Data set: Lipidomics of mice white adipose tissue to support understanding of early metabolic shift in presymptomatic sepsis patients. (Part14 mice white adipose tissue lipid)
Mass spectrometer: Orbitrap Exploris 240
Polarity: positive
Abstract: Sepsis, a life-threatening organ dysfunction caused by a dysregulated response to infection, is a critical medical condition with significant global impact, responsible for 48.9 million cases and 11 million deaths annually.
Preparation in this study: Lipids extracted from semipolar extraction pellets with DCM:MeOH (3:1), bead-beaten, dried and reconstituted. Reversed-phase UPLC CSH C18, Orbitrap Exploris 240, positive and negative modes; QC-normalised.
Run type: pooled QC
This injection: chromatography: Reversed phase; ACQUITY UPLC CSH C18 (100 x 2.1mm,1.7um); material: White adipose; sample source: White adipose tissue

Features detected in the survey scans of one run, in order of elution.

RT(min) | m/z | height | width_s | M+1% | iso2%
4.05 | 851.179 | 1.5e6 | 4 | 78 | 32
4.05 | 257.211 | 1.4e6 | 4 | 17 | -
4.05 | 586.439 | 1.4e6 | 4 | 44 | -
4.05 | 513.349 | 1.0e6 | 4 | 37 | -
4.05 | 896.220 | 9.5e5 | 5 | 80 | 69
4.05 | 507.402 | 9.3e5 | 3 | 35 | -
4.05 | 579.104 | 8.0e5 | 5 | - | -
4.05 | 864.194 | 7.8e5 | 5 | - | -
4.05 | 711.201 | 7.6e5 | 4 | - | -
4.05 | 878.210 | 7.6e5 | 5 | - | -
4.05 | 730.208 | 7.5e5 | 3 | 71 | -
4.05 | 865.195 | 7.4e5 | 5 | 80 | 41
4.05 | 868.189 | 7.2e5 | 4 | 86 | 52
4.05 | 879.210 | 6.8e5 | 5 | - | -
4.05 | 528.462 | 6.8e5 | 3 | 42 | -
4.05 | 880.209 | 6.6e5 | 4 | 40 | 79
4.06 | 505.387 | 1.5e6 | 4 | 45 | -
4.06 | 221.190 | 7.2e5 | 4 | - | -
4.06 | 459.383 | 6.2e5 | 5 | 41 | -
4.06 | 556.494 | 5.8e5 | 3 | - | -
4.09 | 538.181 | 8.1e6 | 5 | 51 | 35
4.09 | 598.147 | 3.8e6 | 5 | - | -
4.09 | 600.147 | 1.7e6 | 9 | - | -
4.09 | 447.099 | 1.0e6 | 6 | 37 | 25
4.09 | 430.089 | 7.8e5 | 10 | - | -
4.10 | 504.441 | 2.2e6 | 5 | 43 | -
4.10 | 664.286 | 1.6e6 | 5 | 67 | 33
4.10 | 908.294 | 1.4e6 | 5 | 83 | 75
4.10 | 211.206 | 1.2e6 | 5 | - | -
4.10 | 518.457 | 1.1e6 | 4 | 33 | -
4.10 | 880.262 | 9.6e5 | 4 | - | -
4.10 | 881.262 | 9.1e5 | 4 | 64 | 44
4.10 | 492.405 | 7.3e5 | 14 | - | -
4.11 | 255.195 | 4.0e6 | 4 | 19 | -
4.11 | 532.472 | 3.5e6 | 5 | 36 | -
4.11 | 237.185 | 3.1e6 | 4 | 15 | -
4.11 | 476.410 | 1.4e6 | 5 | 46 | -
4.11 | 419.316 | 1.1e6 | 16 | 41 | -
4.11 | 481.366 | 1.1e6 | 5 | 38 | -
4.12 | 686.188 | 4.7e6 | 5 | - | -
4.12 | 489.055 | 3.9e6 | 4 | 39 | 31
4.12 | 687.186 | 3.9e6 | 5 | 33 | -
4.12 | 746.262 | 2.3e6 | 5 | 50 | -
4.12 | 637.185 | 1.4e6 | 3 | 65 | -
4.12 | 431.068 | 1.2e6 | 14 | - | -
4.12 | 581.123 | 5.8e5 | 3 | - | -
4.13 | 685.186 | 6.4e6 | 4 | - | -
4.13 | 723.144 | 4.6e6 | 4 | 60 | 44
4.13 | 577.127 | 4.5e6 | 4 | 54 | 39
4.13 | 759.276 | 3.6e6 | 5 | 74 | -
4.13 | 684.202 | 1.2e6 | 4 | - | -
4.14 | 445.120 | 7.8e6 | 5 | 39 | 23
4.14 | 707.169 | 4.0e6 | 5 | 67 | 43
4.14 | 716.228 | 1.6e6 | 5 | 71 | -
4.14 | 415.037 | 1.6e6 | 6 | 35 | 36
4.14 | 727.143 | 9.3e5 | 3 | - | -
4.14 | 357.067 | 7.2e5 | 5 | - | -
4.15 | 765.162 | 1.3e6 | 4 | 72 | -
4.15 | 820.220 | 1.1e6 | 3 | - | -
4.15 | 201.112 | 7.5e5 | 5 | - | -
4.16 | 536.165 | 3.2e6 | 5 | 33 | -
4.16 | 281.052 | 2.6e6 | 5 | - | -
4.16 | 598.285 | 2.6e6 | 5 | - | -
4.16 | 209.102 | 2.5e6 | 4 | - | -
4.16 | 203.086 | 2.3e6 | 5 | - | -
4.16 | 300.061 | 1.9e6 | 5 | - | -
4.16 | 623.236 | 1.6e6 | 3 | - | -
4.16 | 223.060 | 1.4e6 | 3 | - | -
4.16 | 601.148 | 1.1e6 | 5 | - | -
4.16 | 477.297 | 7.0e5 | 6 | - | -
4.17 | 638.270 | 7.3e6 | 5 | 66 | 42
4.17 | 503.888 | 3.8e6 | 5 | 92 | -
4.17 | 617.153 | 3.4e6 | 5 | 60 | 58
4.17 | 579.198 | 2.3e6 | 5 | 35 | 69
4.17 | 610.240 | 1.8e6 | 5 | - | -
4.17 | 301.059 | 1.7e6 | 5 | - | -
4.17 | 223.067 | 1.4e6 | 3 | - | -
4.17 | 652.285 | 1.4e6 | 4 | 56 | -
4.17 | 611.239 | 1.2e6 | 4 | - | -
4.17 | 356.070 | 1.1e6 | 7 | - | -
4.17 | 634.150 | 1.1e6 | 12 | - | -
4.17 | 601.181 | 1.1e6 | 5 | - | -
4.17 | 602.180 | 9.6e5 | 5 | - | -
4.17 | 227.450 | 8.3e5 | 5 | - | -
4.18 | 1006.767 | 1.4e6 | 5 | - | -
4.18 | 622.237 | 6.8e5 | 5 | - | -
4.20 | 850.178 | 2.1e6 | 3 | 54 | 57
4.20 | 878.209 | 1.6e6 | 3 | 65 | -
4.21 | 649.125 | 1.2e6 | 8 | - | -
4.21 | 732.187 | 1.0e6 | 3 | 59 | 51
4.21 | 492.406 | 7.3e5 | 3 | 50 | -
4.21 | 556.174 | 6.8e5 | 14 | - | -
4.21 | 441.297 | 6.3e5 | 5 | - | -
4.22 | 633.150 | 1.5e6 | 12 | - | -
4.22 | 684.258 | 5.8e5 | 4 | - | -
4.23 | 670.241 | 3.0e6 | 39 | 64 | 41
4.23 | 656.225 | 2.9e6 | 6 | 60 | 45
4.25 | 653.124 | 9.3e5 | 5 | 64 | 40
4.26 | 852.230 | 6.9e6 | 6 | 81 | 71
4.26 | 778.211 | 1.6e6 | 5 | 65 | 55
